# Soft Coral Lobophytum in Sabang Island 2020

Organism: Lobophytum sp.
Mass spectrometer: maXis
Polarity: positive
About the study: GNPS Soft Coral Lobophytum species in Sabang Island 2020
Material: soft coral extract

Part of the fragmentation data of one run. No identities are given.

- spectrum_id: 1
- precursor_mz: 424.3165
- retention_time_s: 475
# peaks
95.0516: 3
133.0740: 3
136.0476: 3
137.0412: 3
137.1058: 3
154.9845: 2
157.0767: 4
159.0970: 3
164.0792: 4
173.0753: 10
173.1102: 3
191.0857: 15
193.0682: 4
193.1214: 2
234.1670: 3
295.1902: 3
313.8520: 2
346.2944: 2
349.1531: 2
360.3119: 11
407.3314: 3
424.3165: 100
END

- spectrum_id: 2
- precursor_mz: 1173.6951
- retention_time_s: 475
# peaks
121.0722: 1
153.1032: 1
297.1719: 1
353.2036: 1
433.2335: 1
587.2378: 1
669.4196: 3
697.3944: 3
729.4411: 14
730.4383: 6
731.4382: 2
767.4989: 3
768.4997: 3
769.4887: 1
839.5041: 1
843.5115: 2
857.4907: 7
858.4932: 3
859.5064: 1
1170.6660: 1
1171.6783: 6
1173.6934: 100
END

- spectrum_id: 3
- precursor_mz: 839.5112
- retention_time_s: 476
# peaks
184.0522: 6
353.1999: 35
354.2039: 6
361.2254: 6
449.2628: 36
450.2738: 6
451.2714: 4
501.2309: 4
507.2714: 5
509.2851: 38
510.2903: 10
527.2961: 16
777.4727: 4
779.4873: 100
780.4892: 55
781.4981: 18
782.4840: 5
783.4873: 12
836.4967: 9
837.4954: 10
837.5908: 6
839.5084: 76
END

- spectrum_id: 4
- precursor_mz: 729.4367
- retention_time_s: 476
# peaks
175.0536: 4
339.1851: 5
353.2000: 27
354.2037: 7
399.2078: 89
400.2105: 23
401.2126: 3
729.4366: 100
END

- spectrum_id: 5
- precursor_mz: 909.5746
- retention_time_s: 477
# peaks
184.0545: 1
413.2289: 1
431.3047: 2
441.2235: 1
459.2338: 1
459.3029: 20
460.3094: 5
461.3049: 1
473.2458: 4
474.2495: 1
501.2427: 6
502.2514: 2
755.4321: 1
849.5518: 8
850.5568: 6
851.5580: 3
852.5621: 2
891.5528: 1
905.5284: 4
906.5347: 8
907.5384: 4
909.5748: 100
END

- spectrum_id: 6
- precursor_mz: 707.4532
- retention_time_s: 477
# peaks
147.0921: 11
171.0961: 12
175.0527: 17
255.1225: 11
339.1854: 15
340.1858: 10
341.2018: 15
353.1973: 47
355.1770: 11
379.1787: 16
385.1858: 13
551.3853: 11
569.3973: 11
615.4112: 15
616.4193: 14
645.4120: 27
651.4062: 13
669.4125: 24
704.4199: 12
704.4515: 12
705.4297: 100
707.4490: 43
END

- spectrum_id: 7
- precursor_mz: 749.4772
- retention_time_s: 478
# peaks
319.2124: 3
339.1837: 73
340.1874: 14
433.2659: 58
434.2705: 20
435.2726: 3
467.2730: 22
468.2788: 5
749.4770: 100
END

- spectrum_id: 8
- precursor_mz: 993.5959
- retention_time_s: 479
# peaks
133.0751: 6
135.0898: 4
145.0237: 4
145.0758: 4
147.0912: 5
159.0918: 7
161.1084: 21
163.0364: 7
173.1100: 10
175.1262: 11
185.1102: 4
239.1631: 4
241.1783: 24
257.1731: 5
259.1912: 22
260.1952: 8
333.2328: 100
334.2348: 22
335.2454: 6
591.4404: 4
609.4504: 20
610.4531: 6
END

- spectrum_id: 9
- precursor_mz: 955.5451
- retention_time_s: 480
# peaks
334.2358: 1
437.1868: 1
438.1974: 1
517.2786: 1
541.3702: 4
542.3669: 1
653.3159: 2
654.3242: 1
679.3303: 8
680.3353: 2
705.3486: 1
793.4848: 1
794.4816: 1
795.4949: 1
953.5765: 1
955.5448: 100
END

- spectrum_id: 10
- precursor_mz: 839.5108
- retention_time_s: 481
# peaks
353.2001: 17
354.2003: 3
449.2625: 9
507.2690: 10
508.2733: 4
509.2833: 5
527.2981: 12
541.3685: 3
779.4893: 100
780.4930: 57
781.4971: 17
782.4946: 3
837.4991: 7
839.5107: 45
END

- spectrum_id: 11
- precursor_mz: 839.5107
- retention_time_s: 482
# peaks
184.0531: 4
353.2002: 22
354.2032: 5
355.1781: 3
361.2251: 7
449.2603: 11
450.2643: 6
503.2395: 9
507.2695: 27
508.2745: 9
509.2833: 31
510.2879: 13
511.2928: 4
527.2961: 18
528.2979: 5
541.3726: 5
779.4888: 100
780.4910: 55
781.4929: 17
782.5031: 4
837.4957: 17
839.5109: 72
END

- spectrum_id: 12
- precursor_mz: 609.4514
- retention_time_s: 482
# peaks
93.0379: 12
95.0536: 17
109.0707: 9
133.0745: 13
135.0905: 19
145.0767: 8
159.0936: 14
161.1100: 11
163.1250: 8
175.1257: 10
183.0960: 10
187.1270: 11
197.1108: 8
201.1441: 15
267.1970: 11
285.2084: 12
307.2149: 36
308.2187: 9
359.2488: 10
541.3691: 100
542.3727: 36
609.4520: 38
END

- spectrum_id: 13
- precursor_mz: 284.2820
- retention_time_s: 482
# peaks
81.0362: 4
83.0510: 4
95.0504: 4
102.0608: 4
105.0406: 4
107.0550: 7
119.0561: 5
130.0942: 4
133.0749: 4
144.0664: 3
145.0745: 5
147.0564: 3
157.0759: 4
159.0940: 6
169.0818: 4
171.0949: 9
173.1086: 12
199.1270: 8
208.8738: 4
240.2547: 8
267.1962: 5
284.2817: 100
END

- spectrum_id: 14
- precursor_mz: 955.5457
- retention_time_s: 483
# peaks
133.0743: 3
143.0613: 2
201.1455: 2
331.2200: 4
339.1857: 3
359.2498: 4
360.2574: 2
437.1899: 9
440.3071: 3
441.3147: 2
541.3687: 29
542.3715: 13
625.4252: 3
626.4246: 5
641.4263: 3
653.3109: 4
679.3379: 3
680.3358: 2
705.3423: 2
857.5247: 2
953.5948: 4
955.5432: 100
END

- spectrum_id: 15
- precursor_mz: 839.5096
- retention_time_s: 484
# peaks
184.0542: 4
353.2007: 26
354.2031: 6
447.2442: 5
449.2623: 19
450.2686: 8
507.2694: 13
509.2852: 14
511.2971: 4
527.2959: 20
528.2983: 8
541.3732: 10
542.3689: 3
657.5822: 3
777.4717: 6
778.4625: 4
779.4883: 100
780.4897: 44
781.4951: 21
836.5623: 4
837.4995: 13
839.5044: 46
END

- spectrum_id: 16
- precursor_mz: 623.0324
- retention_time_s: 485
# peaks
269.9229: 4
289.9319: 4
331.9442: 7
338.1751: 14
339.1836: 40
340.1852: 5
351.9502: 7
393.9646: 18
413.9689: 9
415.9652: 11
455.9832: 10
457.9782: 5
475.9911: 14
477.9859: 28
478.9847: 4
540.0038: 75
541.0074: 9
558.0145: 22
623.0308: 100
END

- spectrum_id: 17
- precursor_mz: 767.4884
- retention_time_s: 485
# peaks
107.0543: 1
184.0526: 2
337.1649: 1
338.1775: 2
339.1838: 28
340.1872: 9
411.2107: 2
412.2141: 1
437.1872: 2
449.2648: 2
450.2689: 2
451.2775: 35
452.2808: 11
453.2910: 3
709.4109: 2
731.4692: 2
749.4775: 19
750.4830: 10
751.4835: 2
764.4797: 2
765.4709: 10
767.4879: 100
END

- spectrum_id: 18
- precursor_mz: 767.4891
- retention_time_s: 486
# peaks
184.0537: 2
338.1715: 2
339.1836: 29
340.1898: 5
341.1900: 1
433.2571: 2
434.2776: 2
449.2596: 1
450.2625: 2
451.2779: 38
452.2814: 10
453.2848: 2
625.4312: 2
749.4784: 19
750.4852: 7
764.5034: 1
765.4680: 5
767.4898: 100
END

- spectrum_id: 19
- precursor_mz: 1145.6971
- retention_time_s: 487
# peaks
486.2880: 3
487.2452: 3
541.3687: 6
623.4027: 3
767.4845: 4
815.4749: 92
816.4753: 42
817.4806: 12
818.4891: 4
1143.7064: 4
1145.6973: 100
END

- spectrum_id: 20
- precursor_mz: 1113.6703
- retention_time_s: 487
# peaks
331.1692: 1
339.1781: 1
397.2374: 2
487.2444: 2
501.2528: 1
541.3712: 1
641.4204: 1
645.4233: 1
657.4199: 1
660.4427: 1
751.4869: 1
763.4142: 1
767.4905: 3
768.4925: 3
797.4650: 6
798.4677: 4
799.4637: 1
1097.6964: 1
1109.6592: 1
1110.6881: 1
1111.6575: 4
1113.6714: 100
END

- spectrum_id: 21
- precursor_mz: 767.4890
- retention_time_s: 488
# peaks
184.0534: 2
337.1706: 1
338.1753: 3
339.1828: 29
340.1869: 9
433.2666: 2
434.2751: 4
435.2816: 2
449.2650: 1
451.2772: 29
452.2796: 11
453.2816: 2
625.4218: 1
731.4619: 1
749.4785: 19
750.4779: 11
751.4828: 2
752.4885: 1
764.5172: 3
765.4684: 5
765.5325: 2
767.4896: 100
END

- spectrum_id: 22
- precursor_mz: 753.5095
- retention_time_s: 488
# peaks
262.1739: 3
297.1331: 4
319.2130: 29
320.2165: 7
339.1832: 11
340.1873: 5
465.2587: 8
467.2723: 100
468.2780: 56
469.2816: 16
750.4803: 19
751.4882: 18
753.5087: 96
END

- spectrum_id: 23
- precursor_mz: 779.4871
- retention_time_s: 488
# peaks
184.0520: 2
301.2032: 2
353.2005: 19
354.2050: 3
365.1992: 3
449.2620: 52
450.2655: 16
451.2741: 2
695.4279: 3
779.4890: 100
END

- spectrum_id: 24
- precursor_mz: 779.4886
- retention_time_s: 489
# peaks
184.0526: 3
301.2037: 3
353.2006: 22
354.2044: 6
365.1999: 3
449.2618: 63
450.2665: 20
451.2713: 4
695.4304: 3
779.4886: 100
END

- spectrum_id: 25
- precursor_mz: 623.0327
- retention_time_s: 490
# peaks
289.9326: 4
290.9143: 3
331.9422: 7
339.1837: 13
340.1905: 4
351.9523: 6
353.9489: 3
393.9626: 14
413.9705: 8
415.9669: 9
455.9831: 12
457.9828: 4
475.9893: 15
477.9857: 26
540.0038: 70
541.0059: 8
558.0146: 23
623.0319: 100
END

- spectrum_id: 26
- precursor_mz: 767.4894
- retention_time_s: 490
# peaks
338.1754: 3
339.1835: 33
340.1857: 7
341.1939: 2
433.2668: 2
434.2791: 2
435.2823: 2
451.2756: 30
452.2801: 10
453.2783: 2
489.2428: 8
490.2492: 2
517.2725: 4
625.4246: 2
729.4431: 2
731.4668: 2
749.4781: 17
750.4773: 10
751.4809: 3
764.5009: 2
765.4578: 38
767.4875: 100
END

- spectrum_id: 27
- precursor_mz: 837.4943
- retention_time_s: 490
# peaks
184.0514: 6
353.1977: 14
354.2023: 3
359.2121: 3
447.2424: 7
448.2506: 4
449.2587: 7
450.2664: 3
507.2690: 76
508.2749: 32
509.2782: 7
511.3011: 3
761.4760: 3
777.4453: 3
777.4783: 4
779.4730: 30
780.4702: 14
781.4886: 4
833.5918: 3
834.6014: 3
835.4936: 3
837.4966: 100
END

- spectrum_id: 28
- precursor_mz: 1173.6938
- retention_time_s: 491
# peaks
133.0757: 1
487.2503: 1
587.5347: 1
683.4321: 1
761.4801: 1
765.4489: 1
767.4823: 1
768.4903: 1
815.4767: 2
816.4828: 1
839.4727: 1
857.4873: 4
858.4928: 2
859.4832: 1
859.5172: 1
981.5547: 1
1113.6768: 1
1114.6791: 1
1171.6958: 2
1173.6931: 100
END

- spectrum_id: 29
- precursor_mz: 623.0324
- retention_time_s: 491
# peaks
289.9313: 4
331.9444: 8
339.1835: 11
351.9506: 6
353.9458: 4
393.9642: 13
413.9704: 12
415.9677: 9
455.9828: 15
457.9803: 4
475.9904: 16
477.9866: 27
478.9844: 4
540.0040: 75
541.0086: 9
558.0160: 22
623.0323: 100
END

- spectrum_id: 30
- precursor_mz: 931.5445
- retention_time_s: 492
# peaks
135.0904: 1
184.0504: 2
243.1220: 1
309.2309: 1
333.2302: 1
365.1006: 2
367.1835: 1
509.3612: 1
625.4259: 1
626.4290: 1
631.3154: 1
653.4146: 1
655.3311: 5
656.3380: 1
679.3314: 8
680.3356: 2
765.4654: 3
766.4572: 1
769.4879: 2
916.6525: 1
929.6108: 1
931.5456: 100
END

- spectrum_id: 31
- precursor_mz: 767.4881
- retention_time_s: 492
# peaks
339.1847: 8
451.2770: 9
489.2434: 13
490.2458: 4
517.2756: 11
749.4762: 4
765.4576: 100
767.4819: 30
END

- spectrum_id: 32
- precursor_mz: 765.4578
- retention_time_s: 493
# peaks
133.0744: 2
305.1984: 1
333.2350: 2
338.1732: 2
339.1828: 14
340.1906: 2
428.3771: 1
433.2630: 2
434.2735: 2
449.2587: 1
451.2766: 12
452.2795: 5
489.2424: 17
490.2479: 4
495.2943: 2
517.2754: 11
518.2783: 5
603.4089: 1
749.4763: 6
750.4851: 4
763.4926: 2
765.4582: 100
END

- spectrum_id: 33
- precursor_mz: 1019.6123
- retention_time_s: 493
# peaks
119.0581: 4
121.0722: 5
133.0742: 6
145.0773: 5
159.0945: 5
161.1085: 12
163.0370: 6
173.1112: 5
175.1272: 7
199.1288: 4
201.1450: 10
241.1794: 8
259.1908: 9
267.1970: 11
285.2081: 15
333.2323: 100
334.2353: 24
335.2424: 7
359.2495: 25
360.2540: 8
635.4692: 13
636.4704: 6
END

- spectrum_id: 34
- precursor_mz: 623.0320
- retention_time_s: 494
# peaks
289.9305: 5
331.9444: 10
339.1837: 13
351.9524: 6
393.9628: 15
413.9726: 9
415.9652: 9
455.9853: 14
457.9788: 4
475.9896: 17
477.9861: 28
540.0041: 88
541.0073: 9
558.0146: 26
623.0308: 100
END

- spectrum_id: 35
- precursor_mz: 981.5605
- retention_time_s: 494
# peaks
679.3322: 9
680.3357: 4
681.3423: 1
705.3483: 5
706.3515: 1
707.3543: 1
819.5056: 1
981.5608: 100
END

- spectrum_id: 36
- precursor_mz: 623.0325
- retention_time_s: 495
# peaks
289.9301: 4
331.9441: 8
339.1837: 20
340.1898: 4
351.9532: 5
393.9636: 14
413.9719: 10
415.9668: 10
455.9832: 13
457.9795: 5
475.9892: 17
477.9857: 26
540.0043: 73
541.0046: 7
558.0145: 25
623.0319: 100
END

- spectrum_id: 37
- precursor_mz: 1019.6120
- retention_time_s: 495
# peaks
119.0559: 15
161.1087: 11
162.8838: 16
175.1259: 21
177.1079: 13
187.1298: 10
241.1824: 10
259.1934: 19
267.1946: 14
285.2054: 16
307.2144: 16
333.2346: 100
334.2353: 22
339.1882: 14
359.2484: 24
371.1721: 14
437.1925: 12
591.2366: 10
625.4196: 10
635.4712: 14
1015.6392: 11
1017.6031: 12
END

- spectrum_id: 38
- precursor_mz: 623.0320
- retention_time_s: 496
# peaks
269.9224: 4
289.9303: 5
329.9470: 4
331.9441: 9
339.1837: 35
340.1875: 8
351.9516: 7
393.9638: 18
413.9706: 10
415.9657: 9
455.9838: 14
457.9788: 5
475.9892: 18
477.9852: 31
540.0035: 87
541.0071: 11
558.0153: 23
623.0326: 100
END

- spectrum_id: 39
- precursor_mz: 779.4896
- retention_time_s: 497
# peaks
184.0514: 3
353.2010: 22
354.2036: 6
365.2036: 5
449.2610: 100
450.2650: 31
451.2698: 7
779.4895: 51
END

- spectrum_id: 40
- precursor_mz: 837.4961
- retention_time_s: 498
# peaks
353.2000: 6
447.2498: 4
507.2694: 100
508.2727: 41
509.2781: 6
837.4952: 51
END

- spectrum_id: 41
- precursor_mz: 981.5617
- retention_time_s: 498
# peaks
83.0161: 1
339.1811: 1
341.1963: 1
347.0904: 1
353.1599: 1
355.1826: 1
381.1889: 1
491.2698: 1
598.3658: 1
623.4025: 1
625.4247: 1
641.4154: 1
653.3160: 2
654.3226: 1
679.3323: 1
680.3429: 1
731.3613: 4
732.3644: 2
819.5028: 1
821.5110: 1
979.6170: 2
981.5620: 100
END

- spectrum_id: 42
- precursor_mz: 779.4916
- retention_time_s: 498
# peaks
135.0914: 7
184.0515: 15
201.1091: 5
303.2145: 5
307.2152: 6
339.1811: 7
353.2007: 30
355.1785: 7
383.1707: 6
447.2477: 6
447.2834: 5
449.2642: 83
450.2662: 32
497.3071: 6
641.4205: 5
642.4144: 5
719.4744: 5
763.4859: 5
776.4360: 5
776.4956: 8
777.4740: 14
779.4869: 100
END

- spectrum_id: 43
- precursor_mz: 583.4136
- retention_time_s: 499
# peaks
84.9944: 100
95.0524: 30
119.0579: 33
121.0735: 31
133.0738: 30
143.0594: 30
145.0751: 65
157.0264: 44
157.0777: 58
159.0918: 28
161.1107: 33
165.0681: 39
169.0779: 36
171.0946: 41
173.1110: 61
183.0959: 58
199.1273: 44
207.0956: 28
209.1126: 30
211.1324: 28
223.1304: 33
267.1459: 45
END

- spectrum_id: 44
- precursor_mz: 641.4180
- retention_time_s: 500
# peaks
283.2533: 4
309.2057: 4
339.1812: 7
341.1967: 4
355.1786: 100
356.1833: 18
357.1906: 9
639.4033: 10
641.4176: 74
END

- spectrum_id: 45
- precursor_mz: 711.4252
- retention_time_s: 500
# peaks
135.0908: 3
147.0922: 3
165.0648: 3
175.0916: 3
177.0690: 2
184.0510: 4
321.1700: 10
353.1986: 60
354.2050: 13
355.1830: 3
355.2138: 3
381.1958: 24
382.1984: 6
607.4106: 3
641.4163: 3
651.4036: 27
652.4070: 20
653.4114: 8
708.4934: 3
709.4032: 5
709.4573: 5
711.4257: 100
END

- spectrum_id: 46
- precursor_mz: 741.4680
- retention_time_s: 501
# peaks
109.0710: 5
123.0891: 4
135.0923: 3
137.1067: 3
163.1256: 4
189.1432: 3
191.1586: 3
203.1596: 3
217.1778: 3
437.2259: 4
447.2118: 6
448.2104: 3
449.2256: 4
465.2245: 21
466.2270: 8
491.2586: 27
492.2621: 7
555.5005: 11
556.5014: 4
697.4092: 4
723.4621: 4
741.4575: 100
END

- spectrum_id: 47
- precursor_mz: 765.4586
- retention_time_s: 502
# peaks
121.0700: 1
135.0910: 2
145.0765: 2
184.0530: 3
207.9792: 2
243.0677: 3
339.1850: 4
451.2736: 2
491.2580: 15
492.2643: 2
497.3027: 3
498.3098: 2
507.2505: 1
515.2567: 15
516.2668: 3
517.2732: 3
746.5530: 2
747.5569: 2
749.4813: 2
762.4979: 2
763.4948: 18
765.4580: 100
END

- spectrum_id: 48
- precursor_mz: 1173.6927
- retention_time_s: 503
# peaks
109.0705: 2
211.0737: 1
255.1974: 1
340.1922: 2
362.9193: 1
389.1833: 1
510.2876: 1
527.2916: 2
625.4190: 1
765.4481: 1
815.4775: 1
816.4774: 1
820.4433: 1
857.4847: 8
858.5079: 4
859.4885: 2
1155.6805: 3
1156.6907: 3
1157.6870: 2
1170.6831: 1
1171.6898: 4
1173.6927: 100
END

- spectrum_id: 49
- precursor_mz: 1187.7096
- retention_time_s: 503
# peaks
213.1395: 3
527.2969: 3
528.3072: 5
567.2775: 3
583.3973: 3
626.4260: 4
661.4488: 3
711.4162: 4
720.4725: 3
857.4857: 65
858.4900: 48
859.4827: 8
907.5250: 3
907.5548: 4
1183.6700: 2
1184.7625: 3
1185.6700: 7
1187.7101: 100
END

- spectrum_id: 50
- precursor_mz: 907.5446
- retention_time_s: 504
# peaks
181.0652: 1
184.0541: 2
227.1246: 1
625.4153: 1
631.3351: 3
655.3351: 8
656.3309: 3
657.3398: 1
679.3255: 1
738.4667: 2
741.4631: 2
742.4479: 1
745.4879: 2
746.4915: 2
765.4609: 1
778.4842: 1
779.4902: 1
851.5648: 3
886.5852: 1
904.6058: 2
905.5973: 2
907.5437: 100
END

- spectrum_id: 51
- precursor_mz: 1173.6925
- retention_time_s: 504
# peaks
107.0545: 1
123.0894: 1
196.0672: 1
206.0704: 1
356.1864: 1
455.1789: 1
469.2650: 1
623.4008: 1
625.4260: 1
667.4505: 1
741.4456: 1
742.4631: 1
816.4881: 1
857.4834: 17
858.4922: 10
859.4851: 2
860.5097: 1
908.5483: 1
1157.7080: 1
1170.7008: 2
1171.7003: 3
1173.6923: 100
END

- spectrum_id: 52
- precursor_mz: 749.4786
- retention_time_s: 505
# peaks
91.0217: 9
131.0578: 8
279.1401: 9
317.1995: 10
338.1737: 19
339.1834: 34
393.2902: 9
428.3705: 17
433.2740: 13
434.2709: 12
435.2749: 8
465.2573: 59
466.2618: 21
467.2743: 39
468.2885: 15
485.2766: 8
563.4745: 8
746.5066: 8
746.5870: 9
747.4545: 40
747.5748: 9
749.4745: 100
END

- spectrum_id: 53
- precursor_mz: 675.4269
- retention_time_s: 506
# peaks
151.0880: 35
179.0851: 100
218.1478: 30
265.1800: 43
293.1766: 70
299.1867: 27
311.1871: 77
325.2055: 30
327.1864: 27
340.1904: 28
341.1976: 32
343.2150: 88
344.2181: 27
371.1808: 25
373.1924: 27
607.3771: 43
625.3892: 71
643.4000: 36
657.4203: 27
672.4232: 43
673.4376: 50
675.4255: 71
END

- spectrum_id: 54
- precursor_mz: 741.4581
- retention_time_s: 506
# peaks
104.0756: 4
132.0760: 2
151.0492: 2
175.0526: 3
184.0587: 2
209.0625: 3
323.1079: 3
372.2138: 2
399.2006: 2
399.2407: 3
489.2419: 11
490.2460: 7
493.2775: 9
494.2804: 4
555.4955: 4
556.5023: 2
720.5471: 3
738.5553: 9
739.4226: 4
739.5182: 6
739.5660: 5
741.4595: 100
END

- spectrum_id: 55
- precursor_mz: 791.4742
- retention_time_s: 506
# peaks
133.0741: 1
184.0517: 4
305.1983: 2
339.1880: 1
353.1982: 2
367.3110: 2
449.2595: 2
465.2545: 3
466.2639: 2
489.2443: 19
490.2480: 5
507.2664: 2
543.2943: 7
544.2931: 2
653.4214: 1
731.4680: 2
733.4893: 1
735.4979: 3
788.5585: 2
789.5183: 5
789.5703: 3
791.4740: 100
END

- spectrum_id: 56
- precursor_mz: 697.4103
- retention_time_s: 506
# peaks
339.1824: 8
351.1839: 20
352.1884: 6
353.1991: 100
354.2032: 19
355.1806: 13
367.1800: 92
367.3101: 5
368.1815: 22
369.1928: 3
637.4247: 8
653.4231: 8
654.4231: 8
655.4323: 3
694.4727: 3
695.3799: 9
695.4808: 5
697.4106: 71
END

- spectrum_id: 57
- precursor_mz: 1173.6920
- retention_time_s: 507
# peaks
157.0770: 4
367.3051: 9
502.3399: 4
520.2411: 5
528.2891: 4
624.4164: 5
625.4255: 4
657.4375: 5
685.4491: 4
697.4026: 6
797.4848: 5
815.4733: 4
833.4716: 6
857.5065: 9
858.4919: 16
859.4865: 5
1021.6521: 5
1113.6581: 5
1157.7037: 7
1170.7144: 5
1171.7053: 22
1173.6921: 100
END

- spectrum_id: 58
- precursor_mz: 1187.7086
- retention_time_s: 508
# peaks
857.4866: 91
858.4905: 48
859.4935: 14
1187.7089: 100
END

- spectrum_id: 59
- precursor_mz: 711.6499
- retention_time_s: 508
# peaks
353.1997: 7
367.3096: 100
368.3145: 22
369.3174: 4
651.3986: 7
652.4048: 3
708.5285: 4
709.4786: 3
END

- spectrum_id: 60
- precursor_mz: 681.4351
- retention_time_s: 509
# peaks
205.1019: 1
213.1096: 1
297.1719: 1
315.1817: 1
329.2011: 1
353.1634: 1
353.1999: 2
355.1760: 1
367.3098: 1
369.1955: 19
370.1993: 3
371.2007: 1
387.2064: 2
388.2108: 1
399.2088: 1
429.2190: 10
430.2234: 3
618.5059: 1
621.4126: 6
622.4148: 2
623.4223: 1
681.4344: 100
END
